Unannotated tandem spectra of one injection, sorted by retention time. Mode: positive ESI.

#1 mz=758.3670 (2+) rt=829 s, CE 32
m/e  abundance
291.8055  0.118
303.8083  0.106
377.8728  0.077
405.8748  0.174
435.9194  0.091
437.9198  0.149
439.9167  0.323
453.9275  0.169
584.9075  0.133
594.8870  0.131
596.8961  0.458
597.9086  0.118
598.8921  1.000
599.8884  0.218
612.8948  0.221
613.8762  0.094
743.8792  0.137
753.8654  0.093
755.8665  0.109
771.8539  0.089
916.8300  0.201
917.8188  0.108

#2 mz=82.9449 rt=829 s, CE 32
m/e  abundance
55.0545  1.000
56.0498  0.461

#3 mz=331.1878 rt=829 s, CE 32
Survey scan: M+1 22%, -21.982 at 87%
m/e  abundance
80.9480  0.158
84.9595  0.114
98.9841  1.000
176.9896  0.171
299.1594  0.640
317.1511  0.225

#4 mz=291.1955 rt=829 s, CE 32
m/e  abundance
51.9399  0.038
67.9339  0.038
80.9471  0.033
84.9390  0.030
84.9597  0.068
95.0855  0.035
102.9479  0.035
176.0826  0.075
201.8670  0.046
202.8738  0.073
208.8841  0.095
218.8685  0.314
219.8724  0.063
220.8838  0.096
249.1850  1.000
249.2305  0.027
259.1145  0.059
262.9295  0.040
263.0945  0.097
276.9438  0.097
277.1174  0.067

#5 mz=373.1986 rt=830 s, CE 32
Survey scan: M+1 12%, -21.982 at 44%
m/e  abundance
166.8775  0.660
327.1088  0.899
355.2581  1.000

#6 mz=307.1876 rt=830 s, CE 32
m/e  abundance
80.9476  0.232
84.9600  0.201
173.0507  0.163
188.8804  0.138
202.8721  0.173
204.8732  0.129
218.8686  0.187
220.8840  0.287
222.8826  0.162
229.1137  0.122
247.1196  0.149
278.8493  0.203
292.9208  0.106
307.1856  1.000

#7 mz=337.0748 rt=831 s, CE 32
m/e  abundance
127.0366  0.461
129.0522  0.157
202.8734  0.064
218.8680  0.156
220.8829  0.073
290.9630  0.052
337.0768  1.000

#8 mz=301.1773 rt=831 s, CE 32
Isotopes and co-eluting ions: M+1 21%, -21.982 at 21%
m/e  abundance
84.9599  0.014
155.0389  0.012
173.0483  0.036
175.0435  0.049
193.0562  0.025
254.8465  0.014
255.1231  0.007
269.0327  0.010
272.8600  0.010
283.2849  0.030
287.0431  0.017
301.1797  1.000

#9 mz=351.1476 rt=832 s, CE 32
m/e  abundance
84.9597  0.633
102.9708  0.034
202.8725  0.082
218.8669  0.083
219.8723  0.022
220.8833  0.102
274.9796  0.031
304.9436  0.094
319.1229  0.131
322.9579  0.133
336.9368  0.024
337.1321  1.000

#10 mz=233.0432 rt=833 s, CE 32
m/e  abundance
56.9650  0.055
84.9597  0.178
99.0804  0.098
100.9909  0.070
115.0074  0.023
127.0068  0.029
145.0178  0.024
155.0380  0.270
156.9907  0.026
171.0061  0.045
173.0485  0.768
175.0018  0.035
183.0343  0.069
187.0013  0.036
189.0162  0.081
191.0593  0.160
201.0449  1.000
201.0762  0.020
205.0103  0.126
205.0766  0.022
219.0269  0.204
219.0601  0.088

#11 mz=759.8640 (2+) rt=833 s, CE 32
m/e  abundance
279.8058  0.047
291.8057  0.056
307.8015  0.063
309.8155  0.047
377.8783  0.046
397.9041  0.086
405.8745  0.099
406.8744  0.046
435.9223  0.110
437.9218  0.058
439.9162  0.408
440.9196  0.087
453.9286  0.110
584.9004  0.092
596.8962  0.079
598.8913  1.000
599.8925  0.381
600.8948  0.111
612.8878  0.067
757.8726  0.260
920.8397  0.098
921.8359  0.057

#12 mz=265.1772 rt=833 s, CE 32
m/e  abundance
72.9375  0.345
80.9479  0.253
84.9598  0.417
96.9376  0.313
114.9467  0.194
146.9745  0.566
172.9779  0.222
188.9719  0.308
202.9859  0.778
206.8686  0.534
208.8849  0.397
220.9983  1.000
224.8816  0.208
227.9534  0.775
232.9380  0.304
232.9939  0.365
236.9583  0.244
237.9106  0.249
250.9050  0.223
251.0088  0.414

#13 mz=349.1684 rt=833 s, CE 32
m/e  abundance
84.9587  0.225
119.0873  0.059
139.0133  0.114
199.1784  0.060
272.9792  0.271
317.1367  0.213
320.9570  0.066
335.1520  1.000

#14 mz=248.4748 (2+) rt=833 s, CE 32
m/e  abundance
58.9610  0.160
80.9474  0.219
84.9594  0.164
99.0802  0.275
139.0728  0.174
152.9460  0.121
156.8899  0.210
159.0657  0.194
170.9574  0.331
174.8997  0.177
184.8858  0.225
185.9977  0.130
188.9685  0.513
189.0169  0.125
202.8947  0.848
202.9845  0.480
206.9789  0.187
216.0162  0.144
220.9065  1.000
220.9932  0.256
227.4532  0.115
238.9175  0.105

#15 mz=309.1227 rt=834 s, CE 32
m/e  abundance
72.9378  0.396
80.9479  0.291
82.9445  0.094
84.9381  0.103
84.9596  0.194
142.9544  0.077
190.8735  0.382
191.8794  0.203
206.8676  0.216
207.8753  0.128
208.8834  0.888
218.8676  0.184
220.8850  0.121
224.8782  0.171
236.8796  0.204
262.8881  0.536
276.9493  0.090
277.1765  0.135
291.1919  0.139
294.9590  0.265
309.1250  1.000

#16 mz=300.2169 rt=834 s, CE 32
m/e  abundance
84.9599  0.222
141.0911  1.000
155.0381  0.150
173.0495  0.193
175.0442  0.447
193.0552  0.284
195.8744  0.133
199.8825  0.131
211.1326  0.761
253.8504  0.154
254.8458  0.230
255.8611  0.444
271.8594  0.229
272.8591  0.290
273.8736  0.142
282.2814  0.179

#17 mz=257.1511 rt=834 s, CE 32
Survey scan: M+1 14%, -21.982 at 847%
m/e  abundance
60.0589  0.105
80.9480  0.515
81.0700  0.207
82.9449  0.248
84.9602  0.747
146.9735  0.144
163.9748  0.122
178.9996  0.149
186.9362  0.131
196.9582  0.191
197.0128  0.215
197.9198  0.138
197.9575  0.234
200.9263  0.187
216.9143  0.186
242.9335  1.000
242.9996  0.133

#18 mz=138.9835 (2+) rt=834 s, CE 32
m/e  abundance
54.5069  0.718
55.2970  0.725
57.3335  0.779
58.8912  0.740
60.4724  0.763
70.6210  0.863
74.9335  0.817
84.0049  0.721
89.5501  0.800
89.9653  0.874
90.0320  0.860
106.6765  0.964
113.0675  0.760
113.0876  0.739
154.2105  0.721
183.7928  0.736
203.8204  0.801
253.3616  0.796
254.5282  0.846
269.8515  0.833
277.6405  1.000
278.4210  0.764

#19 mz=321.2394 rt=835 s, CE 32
m/e  abundance
72.9879  0.076
80.9477  0.098
84.9591  0.080
169.8571  0.077
206.8886  0.150
222.8799  0.125
306.9426  0.161
314.7276  0.073
321.2357  1.000

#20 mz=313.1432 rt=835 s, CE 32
m/e  abundance
80.9482  0.046
84.9378  0.037
84.9599  0.074
91.0546  0.375
95.0862  0.041
149.0233  0.213
202.8740  0.064
218.8683  0.044
220.8824  0.058
253.1105  0.088
257.1048  0.038
265.0185  0.036
266.8747  0.046
266.9979  0.044
277.0977  0.067
281.0529  0.220
281.1193  0.042
283.0331  0.152
296.9552  0.107
297.0429  0.040
299.0616  1.000
299.1398  0.047

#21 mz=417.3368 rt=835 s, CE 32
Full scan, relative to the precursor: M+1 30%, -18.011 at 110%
m/e  abundance
80.9488  0.277
127.9606  0.270
174.0946  0.326
302.7693  0.448
399.3289  1.000

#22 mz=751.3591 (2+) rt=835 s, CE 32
m/e  abundance
119.0110  0.164
167.7836  0.141
216.8533  0.138
437.9085  0.187
439.9162  0.422
524.4649  0.160
598.8964  1.000
599.8982  0.213
612.8602  0.161
723.4152  0.188
757.8666  0.220
810.8126  0.204

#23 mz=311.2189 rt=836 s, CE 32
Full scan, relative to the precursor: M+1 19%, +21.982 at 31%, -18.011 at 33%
m/e  abundance
72.9367  0.009
80.9476  0.026
82.9452  0.015
84.9595  0.032
96.9379  0.013
202.8731  0.010
203.8837  0.009
208.8846  0.010
218.8684  0.011
220.8816  0.013
225.0427  0.016
241.0329  0.010
275.2058  0.012
284.8802  0.013
293.2109  0.026
296.9127  0.023
311.2197  1.000

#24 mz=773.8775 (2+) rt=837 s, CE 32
m/e  abundance
291.8042  0.074
405.8759  0.169
435.9172  0.105
437.9207  0.078
439.9151  0.363
440.9124  0.094
453.9202  0.116
584.9073  0.251
585.8936  0.087
596.8964  0.186
598.8914  1.000
599.8901  0.354
600.8890  0.102
612.8897  0.166
613.8967  0.070
743.8759  0.094
757.8702  0.327
758.8582  0.102
771.8623  0.130
916.8476  0.356
917.8309  0.177
918.8352  0.078

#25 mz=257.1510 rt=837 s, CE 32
m/e  abundance
80.9475  0.407
82.9458  0.212
84.9597  0.819
166.9453  0.184
186.9378  0.133
197.0122  0.208
197.9556  0.325
200.9265  0.217
210.9439  0.196
216.9142  0.178
242.9337  1.000
243.0025  0.243

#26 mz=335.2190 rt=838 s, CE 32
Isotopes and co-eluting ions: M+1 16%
m/e  abundance
335.1270  0.082
335.2181  1.000
335.4049  0.007

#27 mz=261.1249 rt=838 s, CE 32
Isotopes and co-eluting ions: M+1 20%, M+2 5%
m/e  abundance
57.9996  0.006
80.9483  0.007
84.9593  0.018
133.0170  0.008
135.0128  0.034
153.0236  0.020
168.9244  0.007
169.9259  0.008
186.9267  0.010
201.0429  0.013
214.9616  0.010
218.8634  0.007
233.1082  0.010
247.0493  0.015
261.1282  1.000

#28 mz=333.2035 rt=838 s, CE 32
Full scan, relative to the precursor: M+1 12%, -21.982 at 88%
m/e  abundance
80.9479  0.028
84.9598  0.026
91.0540  0.037
202.8728  0.038
218.8687  0.071
220.8830  0.042
241.2710  0.030
248.1003  0.032
277.1053  0.091
307.1581  0.053
333.2078  1.000

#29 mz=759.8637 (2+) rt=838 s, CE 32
m/e  abundance
303.8068  0.051
307.8015  0.051
331.8011  0.055
377.8780  0.056
397.9037  0.078
405.8708  0.121
423.8853  0.052
435.9199  0.095
437.9180  0.075
439.9156  0.359
440.9148  0.067
453.9273  0.107
467.9106  0.048
584.9031  0.089
596.8970  0.145
597.9089  0.083
598.8907  1.000
599.8942  0.307
600.8905  0.070
612.8975  0.083
757.8732  0.220
920.8572  0.091

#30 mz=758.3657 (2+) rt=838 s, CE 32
m/e  abundance
291.8050  0.102
377.8825  0.081
405.8748  0.122
423.8870  0.082
435.9222  0.117
437.9186  0.132
439.9156  0.443
453.9257  0.141
584.9062  0.126
594.8989  0.096
596.8970  0.500
597.8933  0.114
598.8916  1.000
599.8934  0.461
600.8872  0.114
612.8916  0.125
613.8961  0.101
755.8651  0.119
759.8674  0.130
916.8260  0.101
917.8542  0.193
918.8314  0.109

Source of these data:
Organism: Homo sapiens
Mass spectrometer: Thermo Q Exactive HF-X Orbitrap
Study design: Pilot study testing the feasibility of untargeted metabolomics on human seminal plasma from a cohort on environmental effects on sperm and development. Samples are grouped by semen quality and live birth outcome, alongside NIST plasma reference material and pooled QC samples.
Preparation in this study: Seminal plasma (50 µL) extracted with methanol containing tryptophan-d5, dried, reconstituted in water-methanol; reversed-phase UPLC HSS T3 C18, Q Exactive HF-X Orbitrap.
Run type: standard
Material: NIST SRM 1950 blood plasma
Sample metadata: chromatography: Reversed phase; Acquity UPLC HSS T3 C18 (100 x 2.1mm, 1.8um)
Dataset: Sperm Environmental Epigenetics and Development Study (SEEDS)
